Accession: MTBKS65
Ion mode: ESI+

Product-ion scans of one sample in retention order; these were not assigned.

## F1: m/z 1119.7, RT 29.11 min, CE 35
325.6|0.94 436.4|0.77 577.5|1.00 648.4|0.22 667.5|0.67 697.4|0.50 782.0|0.21 794.7|0.87 814.5|0.57 876.9|0.85 1073.1|0.72 1091.6|0.80

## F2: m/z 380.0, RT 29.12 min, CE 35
312.0|1.00

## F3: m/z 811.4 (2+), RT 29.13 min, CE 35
666.2|0.12 667.0|0.04 679.8|0.13 680.5|0.49 722.7|0.12 723.4|0.03 728.0|0.08 736.3|0.24 737.0|1.00 738.0|0.04 788.3|0.17 789.1|0.07 793.1|0.04 793.8|0.07 802.1|0.03 1065.4|0.04 1066.5|0.06 1164.5|0.10 1165.5|0.18 1166.7|0.04 1221.6|0.06 1222.6|0.07

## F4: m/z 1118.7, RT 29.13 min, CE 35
339.4|0.25 496.9|0.24 501.3|0.70 504.5|0.17 607.2|0.12 704.4|0.38 723.1|0.43 769.1|0.32 772.6|0.28 776.4|0.10 808.0|0.49 818.3|0.24 840.3|0.31 848.2|0.52 941.3|0.18 1005.4|0.70 1064.3|0.30 1074.1|0.59 1082.3|0.20 1093.7|1.00 1118.6|0.38

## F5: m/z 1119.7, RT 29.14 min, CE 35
609.5|0.89 649.1|0.32 801.0|0.26 1091.8|0.43 1100.2|0.98 1101.0|0.91 1102.6|1.00

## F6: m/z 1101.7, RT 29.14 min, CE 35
339.3|0.05 391.3|0.03 485.3|0.17 486.4|0.07 504.3|0.03 607.3|0.11 632.3|0.03 647.2|0.28 665.2|1.00 745.3|0.04 834.3|0.03 891.3|0.07 892.3|0.07 970.4|0.07 988.4|0.05 1043.5|0.16 1083.7|0.24

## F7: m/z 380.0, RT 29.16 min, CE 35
311.9|1.00

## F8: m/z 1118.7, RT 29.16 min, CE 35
744.4|0.32 794.6|0.15 891.0|0.20 902.3|0.45 958.7|0.73 963.2|0.35 1038.6|0.52 1078.8|0.74 1104.3|1.00

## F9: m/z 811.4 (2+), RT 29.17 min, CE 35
666.1|0.15 666.9|0.04 679.8|0.28 680.5|0.54 722.6|0.16 723.5|0.06 727.9|0.04 736.3|0.48 737.0|1.00 737.9|0.07 787.8|0.08 788.6|0.23 793.6|0.10 801.7|0.05 994.4|0.04 1065.5|0.09 1066.5|0.08 1164.5|0.16 1165.5|0.19 1166.6|0.07 1221.6|0.06 1222.6|0.07

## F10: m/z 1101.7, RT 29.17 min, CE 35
339.2|0.04 485.2|0.16 486.3|0.06 504.3|0.06 536.2|0.05 598.4|0.03 607.4|0.10 632.2|0.03 647.4|0.26 665.3|1.00 745.4|0.04 891.4|0.09 892.3|0.03 970.4|0.06 988.4|0.05 1043.5|0.17 1083.6|0.32

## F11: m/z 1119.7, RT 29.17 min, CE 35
726.3|0.14 794.5|0.12 805.3|0.23 837.0|0.58 881.1|0.55 919.5|0.19 957.1|0.09 1101.5|1.00

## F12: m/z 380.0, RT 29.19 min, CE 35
312.0|1.00

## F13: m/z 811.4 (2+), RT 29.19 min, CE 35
666.1|0.13 679.9|0.27 680.7|0.32 722.8|0.14 727.7|0.04 736.7|1.00 737.5|0.23 787.8|0.07 788.6|0.15 793.2|0.05 794.0|0.07 802.2|0.03 994.4|0.03 1065.6|0.07 1066.5|0.04 1164.6|0.13 1165.6|0.15 1166.7|0.03 1221.6|0.06 1222.5|0.06

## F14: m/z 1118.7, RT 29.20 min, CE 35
524.4|0.19 667.6|0.31 669.4|0.16 989.1|0.13 1090.7|0.30 1101.4|1.00

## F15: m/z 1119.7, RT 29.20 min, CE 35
679.9|0.95 762.1|0.56 763.5|1.00 1013.5|0.45 1029.3|0.71 1091.5|0.50 1101.5|0.84

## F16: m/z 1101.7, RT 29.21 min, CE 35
339.1|0.04 391.3|0.04 485.2|0.17 486.2|0.07 504.2|0.04 607.3|0.07 647.3|0.29 665.3|1.00 745.2|0.05 891.5|0.06 892.4|0.04 970.4|0.04 988.5|0.05 1043.4|0.18 1073.5|0.03 1083.6|0.29

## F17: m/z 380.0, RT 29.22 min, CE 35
312.0|1.00

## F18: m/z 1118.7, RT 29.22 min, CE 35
497.5|0.57 595.4|1.00 668.2|0.42 689.2|0.25 705.4|0.27 863.1|0.45 1099.8|0.39 1100.9|0.32

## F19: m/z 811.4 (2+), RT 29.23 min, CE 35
665.8|0.07 666.5|0.09 680.1|0.47 681.0|0.10 722.7|0.16 723.5|0.04 727.7|0.05 736.7|1.00 737.5|0.23 788.2|0.13 789.0|0.07 793.5|0.09 1065.4|0.06 1066.5|0.05 1164.5|0.11 1165.5|0.15 1166.6|0.04 1221.6|0.06 1222.6|0.06

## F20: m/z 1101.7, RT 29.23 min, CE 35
339.2|0.05 485.3|0.17 486.3|0.08 607.3|0.08 632.3|0.04 647.3|0.29 665.3|1.00 891.6|0.09 892.5|0.05 970.5|0.06 988.4|0.04 1043.5|0.21 1073.5|0.03 1083.5|0.27

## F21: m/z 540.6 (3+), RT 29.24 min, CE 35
221.1|0.24 224.5|0.24 242.5|0.22 281.8|0.29 289.1|0.18 333.0|0.88 350.1|0.36 360.0|0.66 411.1|0.29 448.5|0.16 481.0|0.54 493.8|0.57 495.2|0.50 503.2|0.13 504.1|0.70 511.6|0.29 517.4|0.99 522.7|0.80 523.4|0.39 524.4|1.00 526.6|0.14 736.5|0.86

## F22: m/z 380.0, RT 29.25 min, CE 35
311.9|1.00

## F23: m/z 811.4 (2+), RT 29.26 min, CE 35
666.1|0.14 667.0|0.05 680.1|0.49 681.1|0.11 722.5|0.05 723.1|0.10 728.1|0.08 736.1|0.04 736.7|1.00 737.5|0.32 788.1|0.14 789.0|0.10 793.6|0.10 794.5|0.04 994.5|0.03 1065.5|0.05 1066.5|0.07 1164.5|0.13 1165.6|0.16 1166.7|0.04 1221.7|0.06 1222.7|0.06

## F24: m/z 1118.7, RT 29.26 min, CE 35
504.6|0.95 648.1|0.48 776.3|0.30 870.9|1.00 902.0|0.52 957.2|0.76 1048.0|0.15

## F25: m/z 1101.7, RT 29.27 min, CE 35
339.1|0.05 391.2|0.04 485.3|0.17 486.2|0.09 504.3|0.04 607.2|0.12 632.3|0.03 647.2|0.26 665.3|1.00 891.3|0.07 892.3|0.07 970.5|0.05 988.5|0.05 1043.3|0.17 1083.7|0.30

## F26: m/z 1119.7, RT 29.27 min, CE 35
828.7|0.11 912.7|0.11 990.7|0.21 1063.7|0.17 1083.7|0.46 1091.9|1.00

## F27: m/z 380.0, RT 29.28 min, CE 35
312.0|1.00

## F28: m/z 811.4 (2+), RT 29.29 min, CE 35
666.2|0.11 680.2|0.51 681.0|0.11 722.4|0.04 723.0|0.15 736.7|1.00 737.5|0.28 788.5|0.21 793.4|0.05 794.1|0.08 801.8|0.04 994.5|0.03 1065.4|0.06 1066.5|0.05 1164.5|0.11 1165.6|0.18 1166.6|0.03 1221.6|0.05 1222.6|0.09 1223.5|0.04

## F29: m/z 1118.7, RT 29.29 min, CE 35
760.2|0.11 908.5|1.00 1072.4|0.09 1100.8|0.14

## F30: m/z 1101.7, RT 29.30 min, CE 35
339.1|0.04 391.2|0.03 485.3|0.17 486.2|0.06 598.3|0.03 607.3|0.11 647.2|0.23 665.2|1.00 745.3|0.03 891.3|0.04 892.2|0.07 970.5|0.06 988.5|0.03 1043.5|0.19 1083.6|0.31

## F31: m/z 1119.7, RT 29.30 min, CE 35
634.9|0.48 667.9|0.50 683.5|0.44 777.0|0.10 777.6|0.21 892.8|0.49 898.0|0.19 920.2|1.00 958.6|0.24 989.8|0.41 1061.2|0.60 1083.5|0.29

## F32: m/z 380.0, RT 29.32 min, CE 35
311.9|1.00

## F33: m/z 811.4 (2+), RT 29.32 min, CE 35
666.5|0.09 680.2|0.41 681.0|0.10 722.7|0.12 723.4|0.05 728.1|0.04 736.5|0.39 737.2|1.00 788.5|0.21 793.1|0.04 793.8|0.06 802.0|0.04 995.4|0.03 1065.6|0.04 1066.5|0.06 1164.6|0.09 1165.6|0.20 1166.6|0.04 1221.7|0.07 1222.6|0.05

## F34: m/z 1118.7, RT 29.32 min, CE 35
432.2|0.33 500.2|0.59 634.3|0.52 648.3|0.35 667.3|1.00 745.2|0.31 821.5|0.76 920.4|0.99 1086.6|0.98

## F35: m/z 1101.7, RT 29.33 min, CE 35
339.3|0.05 391.3|0.04 485.3|0.16 486.3|0.05 504.3|0.03 514.2|0.03 536.4|0.04 607.4|0.09 632.3|0.04 647.3|0.27 665.3|1.00 891.4|0.08 892.3|0.06 970.4|0.05 988.5|0.04 1043.4|0.17 1083.6|0.29

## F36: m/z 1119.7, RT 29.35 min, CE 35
712.3|0.35 1023.4|0.34 1047.5|0.45 1091.6|1.00 1101.1|0.38 1101.9|0.58

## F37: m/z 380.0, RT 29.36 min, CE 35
311.9|1.00

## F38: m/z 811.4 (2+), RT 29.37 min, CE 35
308.3|0.04 666.0|0.14 666.8|0.06 679.8|0.28 680.5|0.52 722.7|0.17 727.7|0.05 736.3|0.59 737.0|1.00 788.1|0.18 788.8|0.11 793.2|0.05 793.9|0.06 802.0|0.04 994.5|0.04 1065.5|0.09 1066.4|0.07 1164.6|0.17 1165.6|0.15 1166.6|0.06 1221.5|0.06 1222.5|0.09

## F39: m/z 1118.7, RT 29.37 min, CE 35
443.5|0.11 594.6|0.06 613.3|0.53 666.3|0.08 794.7|0.10 830.5|0.07 866.6|0.22 906.7|0.49 955.9|0.10 1009.2|0.77 1058.8|0.38 1068.0|0.20 1082.8|0.09 1084.5|0.43 1100.6|1.00

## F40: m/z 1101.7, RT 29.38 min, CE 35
339.2|0.05 485.3|0.16 486.3|0.10 607.4|0.08 647.3|0.29 665.3|1.00 891.5|0.08 892.5|0.05 970.4|0.06 988.5|0.04 1043.4|0.15 1083.6|0.24

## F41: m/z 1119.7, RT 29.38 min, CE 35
502.3|0.31 665.4|0.17 794.5|0.88 811.1|0.93 876.5|0.74 957.2|1.00 1036.8|0.31 1044.6|0.17 1045.4|0.59 1076.7|0.17 1101.7|0.34

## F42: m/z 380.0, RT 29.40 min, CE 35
312.0|1.00

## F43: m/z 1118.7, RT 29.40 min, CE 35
477.8|0.10 638.1|0.10 776.3|0.23 794.6|0.49 980.2|0.37 1046.5|0.30 1090.8|0.52 1091.8|1.00 1100.5|0.72

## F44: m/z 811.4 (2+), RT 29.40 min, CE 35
666.1|0.10 680.1|0.43 681.0|0.09 722.4|0.06 723.1|0.10 727.6|0.04 736.7|1.00 737.5|0.15 788.1|0.17 789.0|0.05 793.2|0.07 794.0|0.04 801.9|0.04 1065.5|0.05 1066.5|0.05 1164.5|0.13 1165.6|0.09 1166.5|0.03 1221.6|0.05 1222.6|0.05

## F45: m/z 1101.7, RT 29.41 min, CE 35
339.1|0.04 485.3|0.22 486.3|0.07 504.4|0.03 607.3|0.09 632.2|0.03 647.3|0.31 665.2|1.00 745.5|0.03 891.5|0.04 892.4|0.07 970.6|0.06 988.5|0.07 1043.4|0.15 1083.5|0.33

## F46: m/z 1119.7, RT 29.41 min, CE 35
812.4|0.74 948.8|0.76 984.7|1.00 1081.5|0.16 1091.9|0.26

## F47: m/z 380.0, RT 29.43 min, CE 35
311.9|1.00

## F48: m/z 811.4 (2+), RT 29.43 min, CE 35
308.3|0.04 666.1|0.19 667.0|0.04 679.8|0.29 680.5|0.62 722.7|0.18 723.5|0.05 727.8|0.07 728.6|0.04 736.3|0.59 737.0|1.00 788.2|0.28 788.9|0.06 793.3|0.11 794.2|0.10 801.9|0.09 1065.5|0.09 1066.5|0.09 1164.6|0.22 1165.6|0.17 1221.6|0.06 1222.5|0.09

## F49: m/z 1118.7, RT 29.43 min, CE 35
483.3|0.29 500.4|0.36 667.0|0.19 700.6|0.74 920.6|0.62 956.6|0.45 1100.6|1.00

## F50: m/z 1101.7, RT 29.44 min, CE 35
339.3|0.05 485.4|0.20 486.3|0.07 504.3|0.03 514.4|0.03 536.3|0.03 607.2|0.04 632.3|0.04 647.2|0.31 665.3|1.00 745.3|0.03 834.0|0.04 891.3|0.08 892.4|0.10 970.7|0.04 988.5|0.03 1043.4|0.21 1083.5|0.29

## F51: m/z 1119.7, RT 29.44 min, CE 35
500.9|0.42 520.6|0.29 620.6|0.24 744.0|0.18 795.3|0.13 814.9|0.37 830.4|1.00 957.4|0.74 1101.1|0.23

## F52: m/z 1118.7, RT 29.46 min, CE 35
648.4|0.11 666.6|0.36 679.2|0.49 681.3|0.36 793.4|0.25 794.2|0.74 833.5|0.67 860.8|1.00 873.0|0.11 956.5|0.16 1061.7|0.20 1100.3|0.10 1101.1|0.84

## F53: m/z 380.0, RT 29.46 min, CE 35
312.0|1.00

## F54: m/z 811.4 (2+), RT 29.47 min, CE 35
666.1|0.10 666.9|0.03 680.1|0.42 680.9|0.11 722.6|0.15 727.8|0.03 728.6|0.04 736.6|1.00 737.5|0.18 788.1|0.15 789.0|0.06 793.2|0.08 794.1|0.04 801.8|0.04 994.4|0.03 1065.4|0.06 1066.5|0.05 1164.5|0.16 1165.5|0.12 1166.6|0.04 1221.5|0.05

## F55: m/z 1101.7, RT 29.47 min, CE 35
339.3|0.06 391.3|0.03 485.3|0.14 486.2|0.06 504.3|0.05 514.3|0.03 536.2|0.03 607.4|0.08 632.3|0.04 647.4|0.24 665.3|1.00 891.4|0.04 892.4|0.10 970.4|0.04 988.4|0.04 1043.4|0.16 1083.6|0.26

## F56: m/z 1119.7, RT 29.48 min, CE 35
483.4|0.28 734.1|0.47 747.3|0.13 877.4|0.08 909.3|0.40 980.8|0.12 994.1|0.56 998.1|1.00 1073.6|0.42 1101.7|0.92

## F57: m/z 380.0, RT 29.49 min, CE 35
311.9|1.00

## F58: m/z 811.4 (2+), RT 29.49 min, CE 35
308.3|0.03 666.3|0.20 680.2|0.56 681.0|0.10 722.7|0.14 727.9|0.04 728.7|0.04 736.7|1.00 737.5|0.30 787.9|0.07 788.6|0.21 793.2|0.06 794.0|0.06 801.8|0.04 994.4|0.04 1065.5|0.06 1066.5|0.07 1164.6|0.16 1165.6|0.15 1166.6|0.05 1221.6|0.05 1222.6|0.08

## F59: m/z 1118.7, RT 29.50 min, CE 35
501.2|0.05 502.4|0.08 552.4|0.04 662.6|0.04 695.0|0.05 938.2|0.09 1013.5|0.07 1018.5|0.12 1033.4|0.08 1046.0|1.00 1051.1|0.06 1084.8|0.18 1091.6|0.13

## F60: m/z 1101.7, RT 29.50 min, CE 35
339.1|0.03 391.3|0.03 485.3|0.20 486.3|0.07 504.3|0.03 514.3|0.03 607.4|0.13 632.4|0.03 647.4|0.32 665.3|1.00 891.3|0.05 892.4|0.09 970.4|0.07 988.5|0.03 1043.5|0.19 1083.7|0.33
